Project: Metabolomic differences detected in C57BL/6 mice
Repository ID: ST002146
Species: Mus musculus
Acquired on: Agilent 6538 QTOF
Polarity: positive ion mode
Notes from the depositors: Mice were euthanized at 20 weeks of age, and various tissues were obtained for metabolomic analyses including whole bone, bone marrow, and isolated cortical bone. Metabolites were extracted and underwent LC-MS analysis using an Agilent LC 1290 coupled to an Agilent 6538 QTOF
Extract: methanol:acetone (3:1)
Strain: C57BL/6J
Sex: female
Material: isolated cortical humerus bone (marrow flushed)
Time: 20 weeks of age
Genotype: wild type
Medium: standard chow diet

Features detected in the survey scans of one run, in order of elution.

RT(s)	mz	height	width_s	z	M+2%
10	125.087	6.5e3	38	-	-
10	437.183	2.1e3	7	-	-
10	174.010	1.7e3	32	-	-
11	362.917	8.4e3	9	-	-
11	226.152	7.6e3	41	-	-
11	121.086	6.3e3	33	-	-
11	305.148	4.8e3	7	1	-
11	256.957	3.4e3	31	-	-
11	111.088	2.8e3	39	-	-
11	213.139	2.1e3	28	-	-
11	166.128	1.8e3	7	-	-
11	218.915	1.7e3	5	-	-
11	141.134	1.6e3	24	-	-
11	268.257	1.6e3	10	-	-
11	163.125	1.3e3	15	-	-
11	149.110	1.3e3	13	-	-
13	566.880	5.6e3	35	-	-
13	498.891	5.4e3	33	-	-
13	231.053	4.7e3	9	-	-
13	151.126	3.1e3	40	-	-
13	268.958	2.6e3	39	-	-
13	104.954	2.5e3	8	-	-
13	331.204	2.2e3	24	-	-
13	215.119	2.0e3	11	-	-
13	178.154	1.5e3	33	-	-
13	158.013	1.3e3	20	-	-
13	259.114	1.3e3	8	-	-
14	770.841	2.9e3	34	-	-
14	296.289	1.8e3	10	-	-
14	447.894	1.3e3	21	-	-
15	108.077	9.7e3	41	-	-
15	430.908	7.1e3	36	-	-
15	176.062	7.0e3	38	-	-
15	135.102	2.7e3	40	-	-
15	128.140	2.7e3	33	-	-
15	312.033	2.3e3	19	-	-
15	288.150	2.2e3	31	-	-
15	126.969	2.2e3	13	-	-
15	311.002	1.7e3	17	-	-
15	315.088	1.6e3	17	-	-
15	114.088	1.3e3	11	-	-
15	507.324	1.3e3	40	-	-
17	269.991	2.0e3	29	-	-
17	200.950	1.7e3	15	-	-
18	138.101	9.8e3	7	-	-
18	137.110	9.4e3	40	-	-
18	362.924	7.9e3	11	-	-
18	131.959	3.3e3	34	-	-
18	164.139	3.2e3	41	-	-
18	355.141	2.5e3	28	-	-
18	242.922	1.8e3	19	-	-
18	252.965	1.8e3	27	-	-
18	150.993	1.3e3	12	-	-
18	332.325	1.3e3	37	-	-
20	175.030	5.2e3	39	-	-
20	118.120	4.9e3	41	-	-
20	274.058	2.2e3	38	-	-
20	216.918	2.0e3	24	-	-
20	120.078	1.9e3	19	-	-
20	974.800	1.7e3	32	-	-
20	198.993	1.7e3	39	-	-
20	455.121	1.4e3	39	-	-
20	300.983	1.3e3	18	-	-
21	184.977	7.7e3	39	-	-
21	144.977	4.6e3	41	-	-
21	298.965	4.2e3	39	-	-
21	702.859	3.5e3	10	-	-
21	243.936	3.3e3	37	-	-
21	146.978	2.6e3	17	-	-
21	189.010	2.0e3	22	-	-
21	608.883	1.5e3	12	-	-
22	162.123	9.6e3	39	-	-
22	212.140	8.5e3	41	-	-
22	161.013	3.2e3	37	-	-
22	204.058	2.8e3	26	-	-
22	838.824	2.7e3	28	-	-
22	245.095	2.7e3	39	-	-
22	113.105	2.3e3	39	-	-
22	152.115	1.8e3	18	-	-
22	317.116	1.8e3	35	-	-
22	333.144	1.4e3	7	-	-
22	126.973	1.4e3	10	-	-
22	118.968	1.3e3	20	-	-
24	132.984	7.8e3	39	-	-
24	213.007	2.4e3	39	-	-
24	254.244	2.0e3	36	-	-
24	106.955	1.7e3	38	-	-
24	282.271	1.6e3	11	-	-
24	373.225	1.4e3	11	-	-
24	447.283	1.3e3	27	-	-
24	486.371	1.3e3	26	-	-
24	171.182	1.3e3	29	-	-
25	217.097	6.9e3	22	-	-
25	134.093	6.8e3	18	-	-
25	130.155	3.9e3	40	-	-
25	319.145	3.8e3	33	-	-
25	437.183	1.6e3	18	-	-
25	177.010	1.4e3	40	-	-
26	192.155	1.8e3	41	-	-
26	163.130	1.6e3	34	-	-
28	315.187	1.7e3	18	-	-
28	369.252	1.7e3	8	-	-
28	267.113	1.6e3	20	-	-
29	135.001	9.3e3	37	-	-
29	227.950	1.8e3	35	-	-
29	259.108	1.5e3	30	-	-
30	139.121	3.6e3	39	-	-
30	101.114	2.7e3	31	-	-
30	147.087	1.7e3	25	-	-
30	205.043	1.6e3	16	-	-
30	491.115	1.3e3	37	-	-
32	188.026	3.0e3	39	-	-
32	311.002	1.4e3	16	-	-
32	109.081	1.4e3	18	-	-
33	261.128	9.6e3	34	1	-
33	295.087	6.5e3	37	-	-
33	107.070	2.8e3	39	-	-
33	167.152	2.3e3	29	-	-
33	389.243	2.3e3	38	-	-
33	190.039	2.2e3	39	-	-
33	173.076	1.3e3	26	-	-
35	134.093	5.5e3	16	-	-
35	106.062	2.8e3	39	-	-
35	233.072	2.6e3	31	-	-
35	312.033	1.9e3	15	-	-
36	305.154	4.8e3	23	-	-
37	349.176	1.9e3	39	-	-
37	126.973	1.5e3	12	-	-
39	162.992	7.6e3	5	-	-
39	104.104	4.0e3	40	-	-
39	431.060	1.9e3	39	-	-
39	165.009	1.7e3	31	-	-
39	241.039	1.5e3	40	-	-
39	205.038	1.4e3	10	-	-
39	158.013	1.3e3	11	-	-
40	217.103	6.6e3	20	-	-
40	255.054	3.7e3	39	-	-
40	369.258	1.8e3	31	-	-
40	320.949	1.6e3	38	-	-
41	214.136	6.1e3	39	-	-
41	437.190	1.6e3	11	-	-
41	267.113	1.6e3	8	-	-
41	365.133	1.6e3	8	-	-
43	289.119	2.5e3	40	-	-
43	298.022	1.8e3	7	-	-
43	191.024	1.5e3	14	-	-
44	160.031	2.9e3	39	-	-
44	213.144	1.6e3	19	-	-
44	277.100	1.3e3	30	-	-
45	172.089	1.5e3	20	-	-
47	282.271	1.4e3	8	-	-
48	736.538	4.2e3	8	1	-
50	708.504	1.7e3	7	-	-
51	666.364	2.4e3	5	-	-
52	710.384	2.7e3	5	-	-
52	577.328	1.7e3	5	-	-
54	398.235	8.4e3	5	-	-
54	343.216	7.2e3	4	1	-
54	550.620	5.9e3	5	1	-
54	433.251	4.0e3	4	-	-
54	693.449	2.6e3	5	-	-
54	317.203	2.6e3	5	-	-
54	449.345	2.1e3	7	-	-
54	667.360	1.8e3	7	-	-
54	588.403	1.6e3	7	-	-
54	263.121	1.3e3	7	-	-
55	304.292	6.4e3	4	-	-
55	326.373	3.3e3	5	-	-
56	284.326	2.9e3	4	-	-
56	333.328	1.5e3	5	-	-
60	454.379	1.0e4	5	-	-
60	505.328	1.0e4	4	-	-
60	132.075	9.7e3	8	-	-
60	397.195	9.6e3	7	-	-
60	421.225	9.4e3	5	-	-
60	823.364	9.3e3	10	1	-
60	295.111	9.1e3	5	-	-
60	846.433	9.0e3	5	1	-
60	650.639	9.0e3	5	-	-
60	226.152	8.1e3	7	-	-
60	315.174	7.9e3	5	-	-
60	324.241	7.4e3	10	-	-
60	482.398	6.8e3	4	-	-
60	277.210	6.7e3	10	-	-
60	344.209	6.3e3	7	-	-
60	105.068	6.2e3	7	-	-
60	229.138	5.9e3	5	-	-
60	179.140	5.8e3	12	-	-
60	829.483	5.6e3	8	-	-
60	387.188	5.5e3	5	-	-
60	549.331	5.3e3	14	-	-
60	611.366	5.0e3	7	-	-
60	196.128	5.0e3	8	-	-
60	699.406	4.0e3	7	-	-
62	679.472	1.0e4	5	-	-
62	353.223	9.9e3	8	-	-
62	331.204	9.5e3	7	-	-
62	807.416	9.3e3	8	-	-
62	112.072	9.2e3	5	-	-
62	691.454	9.0e3	11	-	-
62	507.284	8.2e3	11	-	-
62	361.229	8.2e3	8	-	-
62	536.278	7.9e3	7	-	-
62	593.356	7.7e3	5	-	-
62	176.141	7.2e3	7	-	-
62	409.171	7.0e3	8	-	-
62	212.140	6.8e3	7	-	-
62	164.139	6.6e3	4	-	-
62	369.379	6.2e3	5	-	-
62	674.477	6.0e3	5	-	-
62	909.345	5.9e3	7	-	-
62	590.226	5.9e3	10	-	-
62	166.083	5.7e3	5	-	-
62	630.457	4.8e3	12	-	-
62	259.108	4.0e3	33	-	-
62	919.375	4.0e3	8	-	-
62	465.252	3.9e3	10	-	-
63	735.330	1.0e4	7	-	-
63	867.370	9.4e3	12	1	34
63	549.201	9.2e3	7	-	-
63	184.094	8.3e3	7	-	-
63	242.136	6.1e3	20	-	-
63	678.276	5.6e3	7	-	-
63	673.520	5.0e3	11	-	-
63	502.276	4.3e3	30	-	-
63	106.062	3.5e3	12	-	-
64	751.316	9.9e3	10	-	-
64	637.383	8.7e3	8	-	-
64	172.130	7.6e3	25	-	-
64	357.143	4.8e3	8	-	-
64	156.996	2.7e3	11	-	-
66	723.496	7.9e3	10	-	-
66	588.208	6.4e3	8	-	-
67	684.394	4.2e3	10	-	-
67	394.234	3.2e3	8	-	-
69	859.488	5.5e3	15	-	-
69	717.549	3.1e3	11	-	-
69	744.573	2.5e3	7	-	-
70	176.025	6.2e3	18	-	-
70	340.227	6.2e3	8	-	-
70	681.413	5.8e3	16	-	-
70	730.557	4.8e3	31	1	-
71	354.244	5.1e3	8	-	-
71	606.217	4.4e3	12	-	-
71	555.461	2.9e3	5	-	-
71	412.251	2.6e3	8	-	-
73	766.521	1.0e4	8	1	-
73	574.424	8.3e3	12	1	-
73	476.254	2.6e3	7	-	-
73	787.450	1.9e3	10	-	-
73	283.172	1.8e3	12	-	-
74	646.609	9.1e3	10	1	-
74	157.136	6.1e3	10	-	-
74	672.618	5.6e3	11	-	-
74	463.274	3.1e3	14	-	-
75	628.598	1.0e4	11	1	-
75	668.583	1.0e4	14	1	-
75	632.624	7.4e3	10	1	-
75	622.605	5.6e3	12	-	-
75	651.642	5.0e3	10	-	-
75	612.493	4.5e3	12	-	-
75	761.570	2.1e3	10	-	-
75	591.418	2.1e3	11	-	-
77	566.541	9.6e3	7	-	-
77	521.506	9.6e3	8	-	-
77	598.484	8.6e3	11	-	-
77	266.193	6.3e3	8	-	-
77	232.149	5.8e3	23	-	-
77	671.608	5.8e3	23	-	-
77	599.480	3.4e3	12	-	-
78	727.411	7.3e3	11	-	-
78	328.230	6.1e3	8	-	-
78	166.128	4.0e3	14	-	-
78	774.582	3.7e3	19	-	-
78	639.395	3.6e3	8	-	-
78	585.470	3.2e3	10	-	-
78	353.223	2.6e3	16	-	-
78	302.191	2.5e3	15	-	-
79	751.498	8.6e3	8	-	-
79	760.572	5.2e3	7	-	-
79	310.218	4.9e3	11	-	-
79	176.150	4.8e3	20	-	-
79	656.525	4.7e3	7	1	-
79	117.109	4.5e3	20	-	-
79	500.298	4.3e3	8	-	-
79	139.104	3.8e3	7	-	-
79	926.594	3.7e3	11	-	-
79	458.250	3.0e3	7	-	-
79	128.069	2.7e3	12	-	-
79	180.100	2.6e3	10	-	-
81	121.037	1.0e4	14	-	-
81	114.088	9.7e3	19	-	-
81	882.569	5.9e3	16	-	-
81	299.218	4.1e3	18	-	-
81	343.210	4.0e3	10	-	-
81	528.262	3.6e3	10	-	-
81	736.330	3.0e3	15	-	-
81	546.303	2.8e3	16	-	-
81	426.351	2.6e3	10	-	-
81	113.031	2.6e3	10	-	-
81	818.611	2.3e3	14	-	-
82	771.439	1.0e4	11	1	-
82	184.094	7.4e3	15	-	-
82	686.534	6.8e3	12	1	-
82	218.170	5.4e3	8	-	-
82	852.591	4.2e3	23	1	-
82	700.547	3.5e3	15	-	-
82	472.149	3.3e3	15	-	-
82	751.316	3.0e3	15	-	-
82	675.326	2.9e3	12	-	-
82	238.138	2.9e3	18	-	-
82	222.071	2.7e3	18	-	-
82	492.310	2.2e3	10	-	-
82	495.146	2.0e3	7	-	-
82	154.082	2.0e3	14	-	-
84	678.475	1.0e4	7	1	-
84	377.173	8.6e3	10	-	-
84	253.158	6.4e3	18	-	-
84	804.493	5.8e3	11	-	-
84	810.541	4.8e3	14	1	-
84	142.082	4.7e3	16	-	-
84	158.149	4.1e3	23	-	-
84	673.520	3.6e3	12	-	-
84	210.109	2.6e3	5	-	-
85	265.076	1.0e4	15	-	-
85	683.421	6.6e3	11	-	-
85	418.076	5.1e3	19	-	-
85	216.140	3.1e3	45	-	-
85	409.213	2.7e3	7	-	-
85	355.226	2.3e3	16	-	-
85	659.505	2.2e3	8	-	-
85	329.150	2.1e3	11	-	-
86	328.230	6.9e3	8	-	-
86	440.060	6.8e3	18	-	-
86	489.305	5.2e3	18	-	-
86	719.348	5.2e3	8	-	-
86	637.383	5.0e3	11	-	-
86	533.101	4.5e3	16	-	-
86	553.103	3.8e3	11	-	-
86	531.120	3.7e3	12	-	-
86	229.101	3.4e3	12	-	-
86	162.012	2.4e3	11	-	-
86	399.214	2.2e3	12	-	-
86	109.081	1.6e3	12	-	-
88	303.135	1.0e4	20	1	-
88	416.243	4.8e3	5	-	-
88	731.563	2.0e3	22	-	-
88	458.071	1.9e3	11	-	-
88	348.163	1.8e3	10	-	-
88	523.231	1.7e3	14	-	-
89	421.196	1.0e4	16	1	-
89	347.164	9.3e3	16	-	-
89	325.030	4.2e3	19	-	-
89	401.051	3.2e3	12	-	-
89	403.031	2.8e3	15	-	-
89	744.573	2.1e3	14	-	-
89	496.083	1.8e3	12	-	-
90	385.137	9.0e3	12	-	-
90	555.085	5.5e3	16	-	-
90	341.113	5.2e3	18	-	-
90	765.549	4.9e3	8	-	-
90	882.599	4.8e3	16	1	-
90	769.461	4.2e3	37	1	-
90	301.122	3.9e3	44	-	-
90	740.526	3.7e3	16	-	-
90	854.573	3.7e3	42	1	-
90	691.454	3.2e3	18	-	-
90	246.136	2.2e3	64	-	-
90	113.105	1.5e3	12	-	-
92	284.179	8.1e3	22	-	-
92	372.252	7.2e3	12	-	-
92	240.176	6.9e3	23	-	-
92	297.188	3.3e3	8	-	-
92	220.090	2.3e3	15	-	-
92	739.240	1.6e3	10	-	-
92	896.618	1.5e3	12	-	-
93	661.489	9.3e3	11	-	-
93	377.207	7.1e3	12	-	-
93	849.407	2.8e3	10	-	-
93	403.024	2.6e3	16	-	-
93	763.376	2.0e3	7	-	-
93	717.549	2.0e3	12	-	-
93	381.060	1.8e3	10	-	-
94	414.266	7.7e3	18	-	-
94	681.413	5.2e3	16	1	-
94	196.123	3.2e3	11	-	-
94	233.072	2.8e3	18	-	-
94	151.092	2.1e3	12	-	-
94	373.245	2.1e3	5	-	-
94	241.996	2.0e3	18	-	-
94	107.070	1.8e3	26	-	-
94	272.178	1.7e3	22	-	-
94	354.034	1.7e3	12	-	-
94	567.253	1.6e3	19	-	-
94	875.500	1.4e3	15	-	-
96	860.499	3.9e3	14	-	-
96	450.282	1.9e3	22	-	-
96	481.200	1.7e3	16	-	-
96	726.445	1.5e3	7	-	-
97	532.323	7.8e3	19	1	-
